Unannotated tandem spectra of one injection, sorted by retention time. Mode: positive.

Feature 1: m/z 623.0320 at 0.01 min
'287.9481': 7
'289.9420': 7
'291.9414': 5
'331.9525': 13
'333.9510': 4
'351.9615': 13
'353.9557': 7
'373.9642': 5
'393.9693': 28
'395.9664': 4
'413.9737': 15
'415.9712': 14
'455.9868': 23
'457.9840': 7
'475.9936': 23
'477.9903': 45
'478.9908': 7
'540.0049': 100
'541.0037': 11
'558.0180': 40
'559.0177': 5
'623.0325': 97

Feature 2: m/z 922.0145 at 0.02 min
'199.9829': 1
'258.9512': 1
'301.1388': 17
'302.1467': 2
'367.1541': 1
'565.9412': 1
'566.9373': 1
'594.8754': 1
'622.0371': 1
'644.0072': 2
'677.9572': 1
'789.8604': 1
'789.9872': 6
'790.9899': 1
'836.6960': 1
'922.0143': 100

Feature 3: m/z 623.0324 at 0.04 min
'287.9477': 5
'289.9414': 8
'290.9302': 4
'331.9548': 11
'333.9492': 4
'351.9559': 10
'353.9560': 5
'373.9641': 5
'393.9694': 23
'395.9670': 4
'413.9776': 14
'415.9725': 16
'455.9868': 19
'457.9799': 6
'475.9925': 25
'477.9890': 37
'478.9754': 4
'540.0059': 100
'541.0086': 12
'558.0176': 33
'559.0259': 5
'623.0312': 92

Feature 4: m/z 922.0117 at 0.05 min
'301.1424': 13
'302.1425': 4
'548.8116': 1
'571.8166': 1
'622.0356': 2
'637.3953': 1
'677.9392': 1
'682.1450': 1
'764.7062': 1
'789.9373': 2
'790.0017': 2
'790.9367': 1
'804.8854': 1
'922.0165': 100

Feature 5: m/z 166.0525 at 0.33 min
'95.0133': 5
'95.0544': 100
'96.0538': 4
'103.0111': 5
'103.0511': 90
'107.0472': 5
'118.0688': 9
'119.0448': 18
'119.0658': 8
'120.0771': 92
'121.0284': 5
'121.0840': 12
'123.0403': 17
'149.0253': 8

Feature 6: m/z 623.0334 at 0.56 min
'125.9898': 5
'269.9406': 5
'274.9294': 4
'289.9411': 7
'290.9280': 5
'291.9384': 5
'331.9489': 9
'351.9582': 11
'373.9609': 4
'393.9693': 18
'395.9639': 5
'413.9780': 14
'415.9697': 16
'455.9867': 20
'457.9825': 6
'475.9955': 22
'477.9887': 43
'478.9944': 4
'540.0046': 84
'541.0110': 11
'558.0189': 35
'623.0327': 100

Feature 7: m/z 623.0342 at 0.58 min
'125.9881': 6
'204.9753': 5
'289.9439': 5
'290.9283': 6
'331.9529': 14
'333.9491': 5
'351.9562': 10
'353.9550': 6
'373.9632': 5
'393.9698': 25
'395.9700': 5
'411.9794': 5
'413.9764': 15
'415.9731': 21
'455.9865': 22
'457.9851': 9
'475.9943': 21
'477.9886': 38
'540.0069': 100
'541.0054': 12
'558.0146': 31
'623.0325': 95

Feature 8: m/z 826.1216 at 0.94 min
'144.0823': 4
'146.0586': 4
'188.0703': 68
'189.0717': 9
'205.0953': 14
'540.0069': 3
'622.0318': 100
'623.0258': 12

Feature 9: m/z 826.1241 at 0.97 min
'146.0587': 5
'188.0703': 60
'189.0706': 6
'205.0972': 12
'622.0306': 100
'623.0258': 13

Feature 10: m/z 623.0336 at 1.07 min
'269.9403': 5
'289.9442': 7
'291.9409': 6
'311.9478': 6
'331.9527': 12
'333.9521': 4
'351.9593': 8
'391.9734': 4
'393.9721': 25
'395.9629': 5
'413.9774': 17
'415.9721': 14
'455.9887': 22
'457.9839': 8
'475.9911': 23
'477.9888': 41
'478.9840': 5
'494.0051': 4
'540.0051': 100
'541.0071': 12
'558.0187': 33
'623.0310': 87

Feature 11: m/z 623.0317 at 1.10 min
'269.9378': 5
'287.9459': 5
'289.9434': 8
'290.9305': 5
'329.9549': 4
'331.9528': 12
'351.9565': 10
'353.9549': 6
'373.9638': 6
'393.9722': 26
'413.9762': 16
'415.9742': 16
'416.9646': 4
'455.9862': 20
'457.9829': 7
'475.9917': 24
'477.9885': 41
'478.9852': 6
'540.0059': 100
'541.0118': 13
'558.0187': 36
'623.0308': 92

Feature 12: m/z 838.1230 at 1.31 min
'144.0796': 21
'145.0827': 4
'217.0952': 31
'218.1012': 5
'539.9909': 4
'540.0167': 4
'621.9089': 7
'622.0298': 100
'623.0269': 12
'624.0291': 4

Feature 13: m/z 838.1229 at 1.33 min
'144.0789': 25
'145.0800': 3
'217.0959': 40
'540.0104': 4
'622.0339': 100
'623.0359': 17
'624.0392': 4

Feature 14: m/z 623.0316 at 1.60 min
'248.9811': 4
'287.9487': 5
'289.9419': 8
'290.9262': 5
'329.9575': 5
'331.9525': 11
'351.9617': 9
'353.9581': 5
'393.9715': 22
'395.9651': 5
'413.9777': 15
'415.9678': 14
'455.9875': 21
'457.9810': 8
'475.9944': 21
'477.9881': 34
'478.9819': 4
'540.0051': 96
'541.0102': 11
'558.0170': 38
'559.0174': 5
'623.0322': 100

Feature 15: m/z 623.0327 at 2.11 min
'125.9894': 6
'269.9354': 5
'287.9452': 6
'289.9409': 9
'291.9400': 6
'331.9529': 13
'349.9634': 5
'351.9586': 10
'353.9582': 6
'393.9698': 28
'413.9762': 14
'415.9712': 18
'455.9886': 26
'457.9867': 8
'475.9944': 24
'477.9887': 42
'478.9835': 5
'540.0059': 100
'541.0089': 12
'558.0157': 35
'559.0209': 5
'623.0323': 90

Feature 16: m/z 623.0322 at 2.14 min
'269.9361': 6
'287.9476': 6
'289.9411': 7
'290.9254': 7
'291.9352': 4
'311.9482': 4
'331.9543': 13
'351.9604': 9
'353.9552': 6
'373.9636': 5
'393.9716': 22
'395.9694': 6
'413.9778': 16
'415.9700': 15
'455.9895': 20
'457.9840': 8
'475.9956': 26
'477.9920': 39
'540.0059': 100
'541.0075': 12
'558.0187': 34
'623.0316': 91

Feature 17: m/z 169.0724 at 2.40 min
'115.0496': 11
'116.0549': 3
'116.9820': 2
'123.1473': 2
'137.0754': 2
'138.9939': 2
'142.0616': 8
'143.0645': 2
'167.0553': 2
'169.0757': 100

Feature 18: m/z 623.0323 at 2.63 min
'125.9897': 5
'287.9427': 4
'289.9438': 8
'290.9241': 5
'311.9489': 5
'331.9552': 12
'349.9659': 4
'351.9598': 9
'353.9547': 5
'393.9695': 21
'395.9611': 4
'413.9762': 19
'415.9714': 14
'455.9880': 18
'457.9829': 8
'475.9961': 23
'477.9894': 41
'478.9804': 5
'540.0065': 100
'541.0097': 12
'558.0182': 34
'623.0331': 94

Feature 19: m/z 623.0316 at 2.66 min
'269.9358': 6
'287.9449': 5
'289.9409': 5
'290.9286': 5
'291.9386': 4
'329.9549': 4
'331.9551': 12
'351.9622': 10
'353.9592': 5
'393.9702': 23
'395.9692': 4
'413.9753': 13
'415.9732': 14
'455.9857': 23
'457.9776': 6
'475.9946': 23
'477.9886': 36
'540.0059': 100
'541.0067': 12
'558.0173': 31
'559.0197': 5
'623.0323': 94

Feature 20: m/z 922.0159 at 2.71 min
'285.1043': 1
'299.0738': 1
'301.0670': 13
'301.1368': 6
'302.1496': 2
'359.0293': 1
'436.1078': 1
'453.8959': 1
'521.8720': 1
'644.0145': 1
'666.2697': 1
'677.9283': 1
'677.9858': 2
'789.9747': 3
'790.0252': 2
'790.9818': 1
'834.1711': 1
'922.0120': 100

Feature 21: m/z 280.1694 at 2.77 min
'95.0612': 6
'103.0499': 3
'108.0432': 29
'120.0787': 18
'121.0277': 15
'122.0706': 4
'124.0517': 3
'124.0835': 34
'125.0712': 4
'125.0912': 4
'149.0224': 100
'150.0058': 3
'150.0238': 8
'156.0110': 26
'167.0325': 5
'186.0345': 10
'204.0434': 37
'206.0316': 4
'213.1169': 8
'214.1101': 3
'246.1210': 4
'251.0997': 3

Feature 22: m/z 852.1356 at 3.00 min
'144.0797': 100
'145.0818': 10
'231.1127': 41
'232.1134': 9
'622.0022': 5
'622.0381': 6

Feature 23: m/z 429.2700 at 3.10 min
'116.0692': 14
'117.0115': 8
'132.0994': 9
'136.0728': 6
'146.0555': 6
'150.0611': 7
'171.1458': 7
'173.1299': 25
'185.0522': 7
'185.1570': 22
'187.0711': 9
'197.1311': 6
'201.1193': 7
'213.1567': 20
'229.1139': 9
'229.1545': 100
'230.1573': 18
'235.0771': 8
'243.0743': 6
'243.1777': 6
'295.1628': 7
'297.1267': 8

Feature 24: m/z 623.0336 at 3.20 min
'245.1095': 5
'287.9462': 6
'289.9426': 7
'290.9272': 5
'331.9548': 13
'351.9593': 6
'353.9538': 7
'373.9646': 5
'393.9670': 27
'395.9656': 6
'413.9755': 14
'415.9740': 14
'455.9900': 23
'457.9827': 6
'475.9941': 25
'477.9914': 39
'478.9816': 6
'540.0067': 100
'541.0082': 15
'558.0173': 38
'559.0201': 5
'623.0331': 92

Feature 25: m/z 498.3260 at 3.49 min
'110.0680': 7
'120.0619': 6
'143.1159': 15
'144.0620': 6
'147.1138': 6
'155.0685': 6
'169.1415': 6
'171.1138': 6
'183.1470': 9
'186.0975': 7
'197.1326': 7
'211.1254': 9
'215.1482': 9
'229.0985': 7
'229.1551': 100
'230.1493': 16
'239.1712': 7
'264.1390': 6
'277.0674': 9
'338.2127': 6
'360.9500': 6
'364.1257': 7

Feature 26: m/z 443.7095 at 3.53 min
'129.1007': 14
'162.0927': 5
'170.0593': 4
'173.0750': 4
'183.1447': 4
'197.1624': 6
'201.0678': 6
'213.0824': 15
'229.1532': 100
'230.1099': 5
'230.1571': 13
'242.1850': 8
'243.1643': 4
'316.0942': 19
'343.1792': 6
'345.1850': 4
'348.0606': 4
'372.0628': 11
'373.0699': 4
'389.0962': 5
'401.1724': 4
'417.0904': 5

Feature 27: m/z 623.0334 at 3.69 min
'204.9745': 4
'287.9484': 5
'289.9420': 7
'290.9245': 6
'292.9253': 5
'331.9549': 16
'351.9601': 10
'353.9535': 4
'393.9692': 25
'395.9644': 5
'413.9754': 16
'415.9735': 14
'455.9892': 21
'457.9822': 8
'475.9957': 23
'477.9904': 47
'478.9948': 5
'540.0055': 100
'541.0135': 12
'558.0193': 34
'559.0231': 4
'623.0320': 92

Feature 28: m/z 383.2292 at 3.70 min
'109.0772': 5
'120.0846': 7
'127.0497': 7
'147.1042': 6
'150.0249': 5
'165.1412': 7
'166.0557': 5
'167.1516': 25
'193.1294': 7
'211.1463': 10
'219.1793': 6
'231.1686': 12
'242.1227': 6
'251.0555': 5
'269.1432': 5
'277.1708': 11
'305.2005': 13
'307.1978': 14
'319.1871': 7
'351.0444': 5
'351.2052': 100
'352.2062': 21

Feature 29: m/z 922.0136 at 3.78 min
'159.1130': 1
'229.1499': 1
'283.1455': 1
'301.1356': 11
'302.1349': 2
'349.1941': 1
'433.9433': 1
'677.9730': 3
'739.4506': 1
'789.9952': 3
'791.0116': 2
'811.8406': 1
'922.0162': 100

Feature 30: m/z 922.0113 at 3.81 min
'215.1410': 1
'301.1394': 10
'302.1316': 2
'606.9987': 2
'644.0208': 2
'665.6987': 1
'677.9787': 2
'790.0118': 2
'798.6716': 1
'849.0489': 1
'922.0151': 100

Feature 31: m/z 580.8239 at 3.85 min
'115.0604': 5
'185.1648': 12
'195.1110': 11
'199.1165': 5
'213.1575': 14
'229.1518': 6
'231.0495': 8
'231.0999': 100
'232.0997': 6
'239.1640': 4
'280.2084': 6
'301.1409': 7
'302.1391': 4
'308.1954': 20
'344.1594': 5
'365.2408': 5
'378.1454': 5
'405.2593': 7
'408.2243': 5
'409.2468': 4
'504.3098': 5
'506.3198': 6

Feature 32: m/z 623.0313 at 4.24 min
'125.9878': 5
'287.9411': 5
'289.9431': 8
'291.9390': 4
'329.9592': 4
'331.9510': 11
'333.9502': 5
'351.9567': 9
'353.9576': 7
'393.9695': 23
'395.9662': 5
'413.9741': 16
'415.9738': 12
'455.9873': 22
'457.9819': 7
'475.9917': 22
'477.9889': 41
'478.9894': 4
'540.0049': 100
'541.0120': 12
'558.0156': 36
'623.0296': 86

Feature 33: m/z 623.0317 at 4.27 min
'289.9378': 8
'290.9294': 5
'291.9407': 8
'331.9514': 13
'333.9509': 6
'351.9600': 12
'353.9469': 6
'373.9644': 5
'393.9709': 29
'395.9617': 6
'413.9770': 16
'415.9725': 15
'455.9870': 22
'457.9766': 5
'475.9929': 26
'477.9874': 45
'478.9881': 5
'540.0062': 100
'541.0136': 13
'558.0128': 33
'559.0178': 5
'623.0317': 93

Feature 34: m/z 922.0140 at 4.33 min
'166.9675': 2
'301.1101': 2
'301.1468': 4
'302.1419': 1
'319.0121': 2
'502.2664': 2
'554.2126': 3
'554.2510': 3
'555.2311': 2
'560.2567': 3
'561.2200': 3
'561.2914': 2
'695.7149': 1
'790.0095': 3
'878.3353': 2
'922.0153': 100

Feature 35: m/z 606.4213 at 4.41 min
'112.0372': 1
'115.0881': 2
'130.0804': 1
'158.0894': 4
'158.1468': 1
'161.1322': 1
'175.1173': 19
'176.1205': 3
'197.1015': 2
'215.1081': 3
'217.1618': 2
'297.1126': 2
'321.2473': 2
'334.0808': 1
'339.2759': 4
'340.2708': 2
'396.2899': 3
'547.1059': 2
'588.4217': 6
'589.3807': 2
'589.4222': 4
'606.4227': 100

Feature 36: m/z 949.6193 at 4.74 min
'215.1774': 4
'339.2628': 7
'414.2966': 11
'432.3087': 3
'464.2816': 100
'465.2831': 34
'466.2412': 3
'466.2815': 9
'472.3019': 9
'482.2924': 7
'483.2988': 3
'522.2913': 3

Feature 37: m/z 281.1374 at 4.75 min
'95.0751': 4
'109.1030': 4
'121.0301': 3
'133.1062': 5
'149.0207': 100
'149.1300': 4
'150.0289': 11
'169.0992': 5
'201.0450': 4
'219.0499': 6
'279.0273': 4
'279.0927': 14

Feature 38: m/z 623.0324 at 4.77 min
'125.9895': 4
'289.9421': 6
'290.9285': 6
'329.9593': 8
'331.9558': 13
'333.9485': 6
'351.9605': 9
'353.9565': 4
'373.9596': 4
'393.9718': 22
'395.9626': 5
'413.9757': 16
'415.9687': 15
'416.9664': 5
'455.9860': 20
'457.9836': 7
'475.9935': 21
'477.9909': 43
'540.0078': 100
'541.0051': 11
'558.0158': 34
'623.0326': 97

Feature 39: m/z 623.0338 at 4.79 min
'204.9741': 4
'289.9413': 9
'331.9526': 15
'333.9456': 6
'351.9580': 7
'353.9582': 5
'373.9609': 6
'393.9683': 20
'395.9672': 7
'411.9865': 4
'413.9781': 15
'415.9783': 13
'455.9901': 20
'457.9854': 6
'475.9944': 29
'477.9909': 34
'478.9900': 6
'540.0065': 100
'541.0045': 14
'558.0165': 32
'559.0207': 5
'623.0320': 96

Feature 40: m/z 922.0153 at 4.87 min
'159.0728': 2
'267.1546': 2
'301.1379': 5
'323.0117': 2
'470.2800': 2
'531.0525': 2
'544.2777': 2
'546.2841': 2
'583.2161': 2
'600.5181': 2
'789.9980': 2
'922.0185': 100

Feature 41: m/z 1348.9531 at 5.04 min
'414.2980': 62
'415.3026': 18
'432.3089': 100
'433.3133': 31
'434.3145': 4
'450.3195': 72
'451.3226': 22
'452.3267': 3
'899.6360': 23
'900.6375': 13
'901.6441': 4

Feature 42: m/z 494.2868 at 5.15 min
'110.0699': 8
'135.0463': 5
'140.0830': 5
'184.0715': 20
'189.0219': 8
'197.0943': 6
'204.1740': 6
'218.9026': 5
'227.1463': 8
'255.2136': 5
'257.2359': 5
'280.2643': 12
'328.9444': 5
'331.2093': 5
'340.8907': 5
'494.2833': 100

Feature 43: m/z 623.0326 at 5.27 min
'125.9916': 5
'269.9310': 5
'289.9453': 9
'290.9279': 5
'291.9341': 5
'329.9604': 6
'331.9543': 14
'351.9621': 9
'353.9541': 7
'393.9709': 27
'395.9644': 5
'413.9757': 16
'415.9690': 14
'455.9840': 18
'457.9837': 7
'475.9924': 21
'477.9878': 38
'478.9779': 5
'540.0058': 100
'541.0067': 10
'558.0157': 29
'623.0322': 82

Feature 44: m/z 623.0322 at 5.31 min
'125.9914': 8
'287.9503': 4
'289.9420': 7
'291.9408': 5
'311.9444': 4
'329.9583': 5
'331.9532': 8
'333.9511': 6
'351.9640': 7
'353.9534': 5
'393.9693': 24
'413.9771': 15
'414.9630': 5
'415.9737': 15
'455.9864': 21
'457.9786': 6
'475.9943': 23
'477.9883': 39
'540.0048': 100
'541.0042': 14
'558.0161': 31
'623.0325': 92

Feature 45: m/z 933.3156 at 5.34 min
'135.0008': 4
'146.9739': 5
'147.1079': 3
'165.0529': 4
'208.1024': 4
'245.0472': 4
'251.1592': 4
'294.2307': 9
'294.2759': 66
'295.2010': 4
'295.2812': 9
'296.2875': 4
'310.2762': 3
'312.2887': 100
'313.2312': 5
'313.2956': 30
'371.2168': 3
'494.2768': 3
'539.0985': 3
'621.4872': 3

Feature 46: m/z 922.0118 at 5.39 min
'104.1021': 3
'146.9798': 2
'159.0866': 3
'164.9194': 3
'172.1129': 3
'174.0041': 3
'184.0732': 5
'245.1266': 3
'264.2728': 3
'274.0637': 2
'282.2835': 12
'301.1432': 16
'437.2184': 3
'442.2006': 3
'454.9129': 3
'487.2892': 3
'490.2797': 3
'615.3774': 3
'667.7187': 2
'922.0156': 100

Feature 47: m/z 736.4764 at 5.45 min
'184.0721': 100
'185.0740': 13
'437.1905': 81
'438.1958': 22
'439.1994': 5

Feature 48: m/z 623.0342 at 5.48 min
'125.9873': 5
'269.9344': 5
'289.9430': 11
'290.9266': 7
'322.2683': 41
'323.2752': 8
'331.9504': 14
'351.9594': 7
'353.9559': 5
'393.9696': 19
'395.9607': 5
'413.9713': 19
'415.9694': 17
'455.9868': 28
'457.9822': 10
'475.9917': 19
'477.9896': 40
'478.9821': 5
'540.0090': 100
'541.0096': 14
'558.0130': 35
'623.0341': 92

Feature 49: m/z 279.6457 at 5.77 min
'95.0729': 5
'104.1056': 26
'112.9910': 18
'124.9988': 12
'131.0013': 8
'136.9089': 7
'149.0205': 66
'150.0266': 9
'172.9524': 13
'181.0234': 9
'184.0723': 100
'190.9595': 15
'208.9770': 7
'216.9746': 32
'218.1114': 6
'219.1686': 5
'228.9796': 19
'240.1013': 8
'245.0334': 7
'246.9940': 8
'254.9959': 9
'276.0457': 5

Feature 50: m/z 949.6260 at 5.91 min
'104.1045': 18
'184.0720': 36
'478.3299': 5
'496.2130': 4
'496.3367': 100
'497.3412': 26
'498.3454': 5

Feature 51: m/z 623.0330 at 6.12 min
'184.0718': 8
'269.9425': 6
'287.9461': 5
'289.9402': 8
'331.9538': 12
'351.9612': 7
'353.9587': 7
'393.9744': 18
'413.9749': 13
'415.9699': 11
'455.9843': 21
'457.9870': 6
'475.9958': 26
'476.9981': 5
'477.9858': 44
'478.9726': 5
'540.0050': 100
'541.0052': 14
'558.0147': 31
'559.0213': 5
'602.0287': 6
'623.0319': 94

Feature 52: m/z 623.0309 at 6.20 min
'184.0721': 9
'274.9344': 7
'289.9417': 9
'291.9279': 5
'291.9470': 6
'329.9585': 7
'331.9489': 12
'333.9471': 9
'351.9576': 8
'353.9552': 5
'393.9717': 28
'413.9728': 18
'415.9738': 17
'455.9912': 25
'457.9796': 9
'475.9915': 34
'477.9876': 42
'478.9904': 7
'540.0059': 100
'541.0117': 20
'558.0154': 33
'623.0299': 82

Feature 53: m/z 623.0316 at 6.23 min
'184.0708': 6
'247.9366': 5
'269.9391': 5
'289.9349': 6
'331.9508': 10
'333.9514': 6
'351.9580': 7
'352.9415': 6
'353.9621': 7
'373.9622': 6
'393.9687': 20
'413.9789': 13
'415.9758': 14
'455.9844': 19
'457.9794': 9
'475.9938': 21
'477.9891': 45
'539.9150': 7
'540.0064': 100
'541.0131': 10
'558.0108': 38
'623.0318': 95

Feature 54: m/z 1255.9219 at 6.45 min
'104.1048': 7
'184.0723': 100
'185.0744': 5
'524.3701': 67
'525.3721': 21
'526.3747': 4
'546.3466': 8
'547.3569': 4
'728.5160': 3
'730.5342': 4
'732.5507': 64
'733.5568': 27
'734.5609': 6
'1255.9236': 26

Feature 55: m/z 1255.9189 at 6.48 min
'104.1058': 8
'184.0726': 100
'185.0768': 5
'487.2809': 3
'524.3685': 52
'525.3697': 14
'526.3376': 3
'526.3814': 4
'546.3547': 13
'547.3511': 5
'732.3912': 3
'732.5529': 53
'733.5536': 19
'734.5665': 4
'754.5309': 7
'1255.9253': 17

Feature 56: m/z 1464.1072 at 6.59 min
'184.0726': 99
'185.0745': 4
'706.5324': 3
'728.5286': 6
'732.3287': 4
'732.5550': 100
'733.4875': 6
'733.5612': 38
'734.5579': 8
'735.5670': 3
'746.5725': 10
'754.5293': 10
'755.5422': 9
'758.5643': 4
'780.5368': 4
'1462.0398': 3
'1462.1158': 4
'1464.1130': 34

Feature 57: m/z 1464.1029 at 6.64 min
'184.0727': 100
'185.0755': 8
'198.0871': 4
'706.5458': 6
'728.5239': 6
'729.5287': 4
'732.5511': 94
'733.5559': 47
'734.5560': 10
'754.5446': 18
'755.5415': 9
'758.5652': 7
'780.5452': 4
'1462.0952': 4
'1464.1073': 35

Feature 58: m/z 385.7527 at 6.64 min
'105.0545': 7
'124.9955': 19
'163.0153': 20
'181.0293': 12
'184.0715': 18
'216.9758': 18
'237.2243': 6
'239.2373': 6
'293.1386': 6
'293.1734': 31
'310.1663': 7
'311.1861': 100
'312.1895': 22
'313.2072': 18
'327.0632': 8
'329.1971': 63
'330.2102': 12
'331.1267': 8
'331.2146': 37
'334.2063': 6
'339.2053': 8
'352.1981': 7

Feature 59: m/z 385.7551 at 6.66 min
'124.9941': 7
'163.0168': 16
'181.0213': 9
'184.0761': 10
'216.9763': 9
'262.2504': 6
'293.1828': 14
'303.1722': 10
'311.1854': 100
'312.1903': 22
'313.1977': 26
'314.2116': 8
'329.1432': 14
'329.1948': 66
'330.1990': 9
'331.2101': 40
'332.2033': 10
'339.2185': 15
'340.2272': 7
'349.2280': 6
'352.2187': 8
'354.2258': 10

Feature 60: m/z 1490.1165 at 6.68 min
'184.0396': 7
'184.0718': 100
'185.0733': 9
'695.4644': 8
'732.5590': 44
'733.5626': 23
'734.5263': 7
'734.5658': 6
'754.4343': 7
'754.5356': 49
'755.5390': 25
'756.5540': 11
'757.5537': 5
'758.5668': 48
'759.5677': 20
'760.5776': 8
'780.5464': 9
'781.5624': 5
'1486.0962': 13
'1487.1108': 12
'1487.9985': 5
'1488.1232': 10

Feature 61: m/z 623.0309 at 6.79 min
'125.9888': 7
'184.0662': 7
'289.9406': 9
'329.9532': 8
'331.9525': 23
'333.9437': 6
'351.9599': 15
'352.9357': 7
'373.9637': 6
'393.9683': 24
'413.9771': 22
'415.9705': 26
'416.9687': 6
'455.9855': 20
'457.9844': 8
'475.9968': 38
'477.9900': 44
'478.9792': 6
'540.0072': 98
'541.0144': 13
'558.0187': 36
'623.0321': 100

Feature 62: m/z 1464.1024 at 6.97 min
'184.0714': 79
'185.0758': 5
'706.5391': 6
'732.5519': 100
'733.5543': 41
'734.5650': 11
'746.5684': 4
'754.5360': 4
'758.5649': 6
'1464.1118': 56

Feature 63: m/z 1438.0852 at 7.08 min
'184.0156': 3
'184.0715': 100
'185.0737': 6
'706.5399': 40
'707.5411': 9
'708.5399': 3
'732.5490': 43
'733.5654': 17
'734.5590': 5
'754.5411': 8
'755.5410': 4
'780.5622': 7
'1438.1036': 25

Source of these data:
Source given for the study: animalia
MS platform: maXis
Preparation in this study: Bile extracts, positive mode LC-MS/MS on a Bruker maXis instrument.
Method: positive mode LC-MS/MS, maXis
Material: bile
Dataset: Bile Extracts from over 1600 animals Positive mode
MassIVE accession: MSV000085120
